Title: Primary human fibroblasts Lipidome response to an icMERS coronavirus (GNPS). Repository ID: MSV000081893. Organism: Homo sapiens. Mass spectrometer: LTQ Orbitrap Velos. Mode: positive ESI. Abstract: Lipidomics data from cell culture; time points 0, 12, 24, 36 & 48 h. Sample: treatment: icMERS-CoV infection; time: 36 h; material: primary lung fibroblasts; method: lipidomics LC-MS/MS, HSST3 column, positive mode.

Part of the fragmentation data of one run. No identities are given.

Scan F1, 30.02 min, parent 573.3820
<mz>555.5766 202.1604 554.8199 461.4466 515.5087 556.5948 513.5214 564.1935 517.5078 203.1139 367.3151 485.4363 419.4867 514.6114 538.5637 204.1537 529.4771 565.0947 501.5547 541.6617 473.4871 427.4935</mz>
<RelativeIntensity>1000 543 438 409 404 397 337 322 261 231 157 132 130 125 123 118 114 111 110 108 105 100</RelativeIntensity>

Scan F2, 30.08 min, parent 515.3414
<mz>459.2647 441.2547 403.2025 347.1408 385.1920 497.3161</mz>
<RelativeIntensity>1000 326 187 41 33 30</RelativeIntensity>

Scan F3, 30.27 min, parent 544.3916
<mz>526.4787 457.4297 527.3987 525.6337 488.4817 509.4683 484.2899 487.8414 535.6746 355.3821 498.6558 486.4676 459.1852 383.4739 499.6006 431.3418 508.5432 471.5209 413.3760 218.0680 512.7016 424.4615</mz>
<RelativeIntensity>1000 924 667 203 193 188 169 142 141 130 120 119 95 93 83 72 71 68 61 61 58 57</RelativeIntensity>

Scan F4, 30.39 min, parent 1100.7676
<mz>227.1609 1083.9227 359.3826 227.8816 857.7307 1082.9452 271.2702 531.5366 487.4148 619.4773 469.4926 403.3681 601.6686 573.5033 663.6251 1064.8474 375.2491 901.7537 243.1777</mz>
<RelativeIntensity>1000 450 107 104 91 78 76 56 35 30 29 28 27 26 26 25 21 21 20</RelativeIntensity>

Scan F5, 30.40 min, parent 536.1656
<mz>299.0616 281.0510 149.0448 415.0362 344.9761 167.0554 359.0283 221.0839 223.0633 341.0174 239.0946 326.9654 225.0430 355.0693 147.0657</mz>
<RelativeIntensity>1000 558 519 361 245 171 158 110 99 74 72 58 42 30 28</RelativeIntensity>

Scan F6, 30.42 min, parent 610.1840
<mz>355.0692 285.0091 221.0837 299.0613 239.0942 149.0446 281.0506 400.9839 415.0357 418.9947 167.0553 344.9760 311.2940 266.9985 225.0423 363.3358 489.0554</mz>
<RelativeIntensity>1000 279 250 221 160 154 116 110 96 74 46 44 36 30 26 25 23</RelativeIntensity>

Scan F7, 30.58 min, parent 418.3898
<mz>131.0461 400.3401 113.0086 401.3097 362.3592 317.3586 95.0854 125.1523 360.3250 109.0698 122.9621 167.2051 372.3428 383.3496 139.1358 376.4019 297.3668 97.0849 334.3448</mz>
<RelativeIntensity>1000 205 179 131 86 43 38 37 32 32 30 29 27 26 26 23 23 22 21</RelativeIntensity>

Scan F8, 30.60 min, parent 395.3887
<mz>378.4169 360.4413 368.3910 354.4200 151.1165 109.0748 123.0933 340.3030 193.1565 165.1507 152.1211 194.2014 166.1661 379.3201 234.2610 352.4013 334.3926 125.1340 137.0853 111.0982 192.2010 95.0693</mz>
<RelativeIntensity>1000 562 422 400 394 323 290 265 250 224 219 198 189 177 175 171 162 161 156 148 135 134</RelativeIntensity>

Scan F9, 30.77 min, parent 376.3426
<mz>359.3534 358.3161 341.3990 360.1927 302.3486 313.3915 340.6811 317.3823 316.3212 293.2974 153.0739 250.1677 246.3016 267.1097 151.1924 288.3207 332.3323 295.1625 150.1530 99.1147 299.2747 205.0796</mz>
<RelativeIntensity>1000 651 284 147 102 83 79 62 61 60 56 56 53 50 49 49 46 43 42 38 36 35</RelativeIntensity>

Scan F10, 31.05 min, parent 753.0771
<mz>173.1532 117.0908 115.1115 174.1564 175.1325 233.1745 115.0753 231.1951 116.1147 184.0732 118.0940 234.1787 176.1367 157.1221 101.0959 99.0802 232.1994 424.1561 494.9461 652.4432 291.2177 407.2982</mz>
<RelativeIntensity>1000 563 478 259 239 208 132 122 91 83 80 69 50 44 43 42 36 35 34 32 32 31</RelativeIntensity>

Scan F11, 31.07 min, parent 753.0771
<mz>269.8224 744.0597 173.0953 299.0246 231.0910 327.8699 233.1546 734.7887 405.2651 640.4695 735.6443 299.7884 174.1655 347.3830 232.1724 357.4104 715.4719 694.7135 406.3792 289.2149 407.3459 474.0452</mz>
<RelativeIntensity>1000 986 889 778 705 592 539 410 401 362 346 304 295 263 260 258 248 228 224 222 212 202</RelativeIntensity>

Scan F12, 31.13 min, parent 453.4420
<mz>435.4569 406.4574 436.4066 340.3083 417.4856 397.2805 233.2108 395.3964 393.3053 421.4461 187.0211 205.2204 407.4182 425.4953 327.2778 434.7793 379.3026 322.3868 365.3411 383.4269 323.2593 341.2848</mz>
<RelativeIntensity>1000 511 232 149 125 123 106 105 99 90 79 76 76 69 68 57 53 52 51 47 46 43</RelativeIntensity>

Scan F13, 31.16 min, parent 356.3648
<mz>295.2992 286.0094 300.1671 310.3461 285.0092 234.1562 338.3418 233.1532 299.1640 296.3307 100.0756 267.9998 266.9989 177.0902 340.0391 149.0593 324.3264 150.0618 97.1015 268.3002 109.1012 178.0942</mz>
<RelativeIntensity>1000 865 532 449 325 249 242 176 165 108 97 68 39 34 34 32 32 31 30 29 28 27</RelativeIntensity>

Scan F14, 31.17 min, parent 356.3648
<mz>338.3413 295.3220 310.3549 300.1889 339.3376 268.0789 244.1480 243.1270 269.1205 296.2246 267.0827 131.1010 321.3024 299.2003 301.2508 233.1375 311.3461 234.1669 113.1142 132.1208 340.2065 282.3488</mz>
<RelativeIntensity>1000 795 599 246 246 230 185 146 145 132 121 120 104 74 74 64 62 61 43 37 27 27</RelativeIntensity>

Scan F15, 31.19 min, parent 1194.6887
<mz>1178.0648 1102.0737 1107.4355 979.6506 1079.1136 1159.1676 739.5341 832.7897 839.8468 888.6039 1044.7168 1165.0928 1163.0817 910.7747 1177.2839 1125.3433 747.9396 903.8782 786.5271 1136.6768 911.8344 578.6761</mz>
<RelativeIntensity>1000 916 675 537 520 494 485 476 468 439 427 421 414 373 367 360 336 328 316 306 293 292</RelativeIntensity>

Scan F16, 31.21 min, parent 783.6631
<mz>184.0729 146.9815 185.0762 578.5215 600.5046 123.0411 124.9992 95.0855 239.1240 350.4261 325.1888</mz>
<RelativeIntensity>1000 338 143 68 46 35 32 31 26 22 22</RelativeIntensity>

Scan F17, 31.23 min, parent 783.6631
<mz>724.6622 765.5424 723.6747 725.5544 600.6621 184.1712 766.7200 751.6912 599.7231 747.6289 739.3468 774.9031 685.7096 604.8163 686.7540 605.7324 627.6975 499.3562 681.7091 527.5798 653.4952 735.6862</mz>
<RelativeIntensity>1000 360 182 163 124 89 85 69 61 57 52 51 43 42 40 36 36 35 35 32 32 32</RelativeIntensity>

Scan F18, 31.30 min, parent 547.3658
<mz>529.4983 428.3575 530.4188 487.4133 528.5828 427.3676 515.5607 372.3255 489.3674 511.5505 371.3231 459.3036 501.4502 491.3916 488.5317 435.4148 473.3916 471.4112 397.2954 429.3687 512.4338 514.3924</mz>
<RelativeIntensity>1000 399 337 209 189 131 114 103 94 93 89 62 61 59 49 47 41 40 40 37 35 35</RelativeIntensity>

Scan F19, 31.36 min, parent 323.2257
<mz>305.3049 304.2888 306.2707 287.3488 277.2907 265.2162 239.0609 267.3277 137.1596 221.1979 151.1654 263.2678 95.1276 168.1588 225.2632 125.0956 235.2752 123.0859 81.0855 253.2967 211.1727 247.2155</mz>
<RelativeIntensity>1000 158 146 141 139 124 116 95 94 91 85 76 69 67 63 60 59 57 55 50 47 41</RelativeIntensity>

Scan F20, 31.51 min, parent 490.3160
<mz>434.2821 433.3194 473.4042 378.2349 472.4759 377.2118 435.1172</mz>
<RelativeIntensity>1000 250 189 85 58 30 21</RelativeIntensity>

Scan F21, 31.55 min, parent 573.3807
<mz>555.4847 554.6035 515.5028 556.4839 537.4485 517.4204 513.4392 485.3571 461.5295 516.6188 514.7119 441.3593 499.4137 440.4291 527.6237 511.5551 564.3411 313.3907 501.4869 443.3674 447.3550 497.3262</mz>
<RelativeIntensity>1000 336 223 201 154 125 95 95 92 82 81 81 73 67 65 65 64 57 54 53 51 48</RelativeIntensity>

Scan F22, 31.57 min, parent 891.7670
<mz>607.5189 873.8431 804.7534 874.6824 805.6128 833.6876 847.8025 286.0307 832.7213 706.8473 609.3967 859.7609 741.7936 628.7651 776.6262 831.5281 863.5590 323.2187 707.8550 855.7903 784.6606 872.6538</mz>
<RelativeIntensity>1000 340 229 86 68 62 49 43 41 39 39 36 34 34 34 33 33 32 31 29 29 27</RelativeIntensity>

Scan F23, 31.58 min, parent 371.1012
<mz>340.3568 341.3602 310.3464 322.3461 352.3918 116.1070 285.0094 203.1428 311.3490 217.1214 323.3515 102.0914 97.1008 135.0799 149.0590 123.1170 109.1013 175.1107</mz>
<RelativeIntensity>1000 350 130 108 81 68 60 45 31 31 29 25 24 22 21 21 21 20</RelativeIntensity>

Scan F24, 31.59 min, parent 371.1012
<mz>355.1266 353.3823 356.0071</mz>
<RelativeIntensity>1000 55 24</RelativeIntensity>

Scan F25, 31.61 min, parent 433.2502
<mz>377.2550 415.4317 320.9839 322.9730 416.4014 375.4046 345.2530 378.2397 211.0937</mz>
<RelativeIntensity>1000 260 135 88 35 30 24 23 20</RelativeIntensity>

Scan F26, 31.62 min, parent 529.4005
<mz>473.2812 417.2184 267.1141 211.0514 361.1559</mz>
<RelativeIntensity>1000 992 203 86 74</RelativeIntensity>

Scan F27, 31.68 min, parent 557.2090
<mz>540.0943 538.6383 340.0095 183.1350 501.4791 499.4043 497.6672 371.3715</mz>
<RelativeIntensity>1000 131 87 76 29 26 26 21</RelativeIntensity>

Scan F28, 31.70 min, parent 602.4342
<mz>584.5576 515.4147 585.5374 583.5859 544.5681 567.4516 542.5070 570.5120 566.6268 546.5342 489.4359 545.5665 556.5242 526.4645 528.4500 555.3826 558.4767 559.4772 472.2269 334.1778 539.5345 593.9955</mz>
<RelativeIntensity>1000 909 639 204 179 148 148 142 119 116 99 96 96 88 78 71 71 54 51 48 45 42</RelativeIntensity>

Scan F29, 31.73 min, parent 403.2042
<mz>347.1659 385.3471 384.4570 329.1652 366.3876 291.1086 348.0124 367.3940</mz>
<RelativeIntensity>1000 154 102 39 37 35 23 20</RelativeIntensity>

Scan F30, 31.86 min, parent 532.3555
<mz>476.3391 514.5185 515.4074 475.4033 474.3763 497.3353 472.4036 513.5500 473.5059 496.5278 420.4141 447.1837 471.4801 270.2983 444.4893 488.4623 458.4723 486.4453 363.3487 504.5294 419.3971 500.4893</mz>
<RelativeIntensity>1000 656 550 255 196 161 151 125 121 119 91 88 71 70 65 65 58 52 51 50 48 48</RelativeIntensity>

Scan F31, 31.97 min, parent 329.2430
<mz>311.2171 312.3835 253.0624 251.0970 269.2525 255.2147 283.2044 219.1811 273.3146 203.1787 217.2221 177.0423 137.1221 205.1778 197.1843 161.1665 183.1009 241.2195 259.2738 175.1056 287.2866 135.1328</mz>
<RelativeIntensity>1000 806 744 550 280 244 233 225 199 179 172 126 116 107 100 100 99 98 73 70 68 61</RelativeIntensity>

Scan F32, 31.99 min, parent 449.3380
<mz>431.4272 391.3524 389.3470 413.3545 432.3090 433.2354 375.3004 393.2652 430.4696 403.4667 361.3734 123.0364 392.3980 376.3176 421.4490 407.3463 405.3247 305.3077 137.0941 321.3391 337.3369 417.3683</mz>
<RelativeIntensity>1000 247 158 126 111 89 85 80 57 44 43 43 42 42 42 39 33 30 30 29 29 28</RelativeIntensity>

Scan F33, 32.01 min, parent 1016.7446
<mz>227.1829 999.9075 255.2280 359.3842 271.2018 999.1816 958.7369 1016.7501</mz>
<RelativeIntensity>1000 179 86 82 74 39 25 24</RelativeIntensity>

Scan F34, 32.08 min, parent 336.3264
<mz>319.2995 301.2888 336.3291 95.0856 109.1012 97.1013 123.1169 135.1168 121.1012 111.1169 98.0965 114.0914 149.1324 137.1324 128.1070 147.1168 161.1325 175.1479 133.1012 142.1226 107.0855 100.0758</mz>
<RelativeIntensity>1000 671 621 517 515 406 349 269 247 246 245 205 188 185 168 164 164 154 148 137 132 130</RelativeIntensity>

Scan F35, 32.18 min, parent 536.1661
<mz>299.0613 281.0508 149.0446 415.0359 344.9758 359.0280 167.0552 223.0632 221.0838 341.0174 239.0944 104.1069 326.9647 225.0425 503.1068 147.0655 184.0728 355.0693 240.0992</mz>
<RelativeIntensity>1000 592 505 461 206 162 156 102 97 84 74 64 45 39 32 28 27 25 23</RelativeIntensity>

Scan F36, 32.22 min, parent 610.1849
<mz>355.0693 285.0092 221.0838 299.0614 149.0447 239.0945 281.0510 400.9841 418.9946 344.9757 167.0553 266.9985 415.0357 225.0423 326.9646 359.0276 268.9778 339.0367 147.0652 341.0174</mz>
<RelativeIntensity>1000 957 499 467 464 355 266 253 178 155 138 122 102 63 30 29 27 24 22 21</RelativeIntensity>

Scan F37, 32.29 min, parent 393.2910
<mz>375.3649 281.1859 335.3802 280.1855 149.0360 149.9991 151.0449 113.1288 263.1414 262.0609 279.2453 376.3288 114.1349 168.0381 357.4259 167.0399 374.3197 109.0772 136.0615 71.0927 169.0684 260.9865</mz>
<RelativeIntensity>1000 990 915 659 568 482 337 261 182 171 151 151 150 142 132 120 103 100 92 88 80 78</RelativeIntensity>

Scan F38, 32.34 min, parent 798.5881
<mz>739.6810 780.7733 657.6421 711.6758 591.8417 781.6831 762.6747 738.6760 700.7253 613.6323 763.6685 668.4956 740.7495 413.4124 184.1305 764.5634 712.7142 725.0708 790.3873 426.4585 710.6914 615.6791</mz>
<RelativeIntensity>1000 578 272 270 245 237 206 203 181 177 163 161 151 119 111 97 97 96 94 77 76 76</RelativeIntensity>

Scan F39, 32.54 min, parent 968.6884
<mz>227.1470 951.7863 594.2845 487.4066 227.8704 531.3804 359.2573 950.8820 725.6345 271.2108</mz>
<RelativeIntensity>1000 183 113 47 39 35 27 27 21 20</RelativeIntensity>

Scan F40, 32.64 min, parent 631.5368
<mz>520.4144 631.5347 477.4086 519.4117 476.4056 364.2811 365.2842 503.4245 478.4120 502.4207 390.2962 391.2999 430.3295 156.1381</mz>
<RelativeIntensity>1000 927 548 493 273 167 159 127 95 73 48 47 31 29</RelativeIntensity>

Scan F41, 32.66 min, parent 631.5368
<mz>520.4850 519.4885 477.4551 476.4617 614.5845 364.2751 478.4734 503.4869 521.4426 518.6226 365.2511</mz>
<RelativeIntensity>1000 432 187 73 70 37 30 28 26 25 24</RelativeIntensity>

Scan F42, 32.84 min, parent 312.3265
<mz>312.3256 312.3611 311.3150 312.2536 312.2202 312.1719 311.2266 311.2447</mz>
<RelativeIntensity>1000 248 162 11 7 6 6 5</RelativeIntensity>

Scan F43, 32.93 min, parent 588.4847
<mz>530.4293 529.3263 292.2021 106.8915 305.0210 292.9734 204.1001 348.8690 140.1042 103.1399 266.0421 387.1775 467.9155 100.9288 578.8293 486.6821 103.0847 266.0180</mz>
<RelativeIntensity>1000 146 104 77 68 66 63 63 61 61 59 58 56 53 53 48 48 48</RelativeIntensity>

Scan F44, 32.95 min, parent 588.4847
<mz>530.5117 570.5119 571.4904 556.4154 532.6019 528.5135 544.6633 553.5648 552.5297 529.4286 543.5435 512.5531 569.8366 476.5635 483.5543 383.3563 501.3508 503.3181 457.3450 463.5041 542.4830 458.5568</mz>
<RelativeIntensity>1000 938 887 248 239 237 170 169 142 128 120 118 114 113 111 95 91 88 83 82 79 72</RelativeIntensity>

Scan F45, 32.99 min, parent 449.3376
<mz>431.4387 389.3356 391.3748 393.3690 433.1958 432.3458 413.4381 375.4561 417.3886 430.4953 405.3981 123.1182 376.3473 151.1536 319.3017 349.4176 361.3239 137.1602 323.2837 347.4006 333.3688 407.3366</mz>
<RelativeIntensity>1000 204 95 84 81 71 65 51 49 49 42 38 38 33 32 31 30 28 27 26 25 24</RelativeIntensity>

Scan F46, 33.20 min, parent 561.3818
<mz>543.5574 501.4691 542.6721 503.5358 502.5801 544.4749 525.6479 505.2906 516.4679 487.4620 552.4675 448.4925 514.4258 473.4829 499.5311 447.4048 515.6265 498.4035 449.4908 528.4719 517.3561 415.3737</mz>
<RelativeIntensity>1000 572 305 275 254 228 206 90 82 80 80 75 71 65 61 60 55 46 46 43 43 43</RelativeIntensity>

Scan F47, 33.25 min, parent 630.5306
<mz>518.4677 476.4798 475.5028 615.5692 519.4560 363.2878</mz>
<RelativeIntensity>1000 101 77 26 25 23</RelativeIntensity>

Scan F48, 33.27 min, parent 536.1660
<mz>299.0613 281.0508 149.0446 415.0359 344.9758 359.0281 167.0551 223.0632 221.0838 341.0169 104.1070 239.0944 326.9651 225.0427 240.0990 147.0656 503.1063 184.0732 355.0696</mz>
<RelativeIntensity>1000 575 494 467 193 162 143 105 99 78 73 73 44 33 29 24 23 23 22</RelativeIntensity>

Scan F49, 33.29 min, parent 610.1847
<mz>355.0693 285.0092 221.0838 299.0613 239.0944 149.0446 281.0508 400.9840 415.0359 418.9947 344.9761 167.0551 266.9985 489.0544 225.0425</mz>
<RelativeIntensity>1000 282 249 223 172 161 129 102 102 69 54 52 32 25 23</RelativeIntensity>

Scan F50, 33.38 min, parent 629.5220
<mz>518.4729 476.4719 475.4554 615.5639 517.5214 363.3065 501.4972 558.5674 519.1024</mz>
<RelativeIntensity>1000 247 193 66 61 59 46 40 38</RelativeIntensity>

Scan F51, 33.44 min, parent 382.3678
<mz>354.3980 364.3458 323.3737 365.3065 324.3131 355.2943</mz>
<RelativeIntensity>1000 147 32 30 24 21</RelativeIntensity>

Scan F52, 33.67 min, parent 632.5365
<mz>520.5161 519.5397 477.4954 518.5612 476.5217 478.5282 364.3301 617.6189 521.4332 616.6584 560.6015 365.3736 503.5026</mz>
<RelativeIntensity>1000 816 190 131 112 99 32 29 26 25 23 23 21</RelativeIntensity>

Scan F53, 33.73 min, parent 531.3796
<mz>377.1869 419.1967 433.2490 321.1248 227.0826 363.1397 292.2011 109.1011 475.2585 307.1086 95.0857 269.0930 123.1164</mz>
<RelativeIntensity>1000 249 211 155 84 74 63 35 35 29 25 22 21</RelativeIntensity>

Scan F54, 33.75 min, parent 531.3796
<mz>475.3503 513.4563 419.2617 514.4920 489.4521 471.4145 473.4307 457.4332</mz>
<RelativeIntensity>1000 154 69 45 36 35 32 23</RelativeIntensity>

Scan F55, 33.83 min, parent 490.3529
<mz>473.4099 472.6746 455.3805 329.2631 151.1664 378.3653 454.7341 474.4580 432.5271</mz>
<RelativeIntensity>1000 245 180 164 77 42 36 22 22</RelativeIntensity>

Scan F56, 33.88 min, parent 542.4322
<mz>341.3238 342.3267 123.1167 340.3207 542.4295 124.1200 284.2661 283.2628 285.2692 368.3422 367.3390 102.0913 301.2925 125.1232 302.2945 300.2904</mz>
<RelativeIntensity>1000 884 533 521 405 270 144 88 87 57 57 49 48 33 33 29</RelativeIntensity>

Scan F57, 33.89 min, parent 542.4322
<mz>341.4171 342.4138 340.4197 284.3267 301.3419 423.5211 300.3716 424.5008 285.3122 283.3209 367.4283 123.1427</mz>
<RelativeIntensity>1000 608 484 42 38 35 28 26 25 25 23 21</RelativeIntensity>

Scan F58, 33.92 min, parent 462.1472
<mz>445.0352 443.4342 405.4097 426.4872</mz>
<RelativeIntensity>1000 78 38 31</RelativeIntensity>

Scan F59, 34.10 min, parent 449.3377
<mz>431.4273 389.3676 393.3083 433.1920 432.3214 413.3290 391.4171 403.3564 417.5056 419.4472 349.4034 109.0143 123.0847 375.4343 279.1652 335.3480 151.1642 233.2151 421.4508 405.4725 430.4477</mz>
<RelativeIntensity>1000 224 74 72 71 71 68 51 51 40 36 32 31 30 25 24 23 22 22 21 20</RelativeIntensity>

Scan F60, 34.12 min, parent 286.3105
<mz>286.3102 268.3256 269.2325 177.0680 155.1618 251.0693 244.2171 226.0648 215.1462 204.2560 242.2319 188.2248 241.1969 258.2411 276.8323 135.1718 158.0871</mz>
<RelativeIntensity>1000 237 72 31 14 11 11 11 10 9 8 7 7 7 6 6 5</RelativeIntensity>
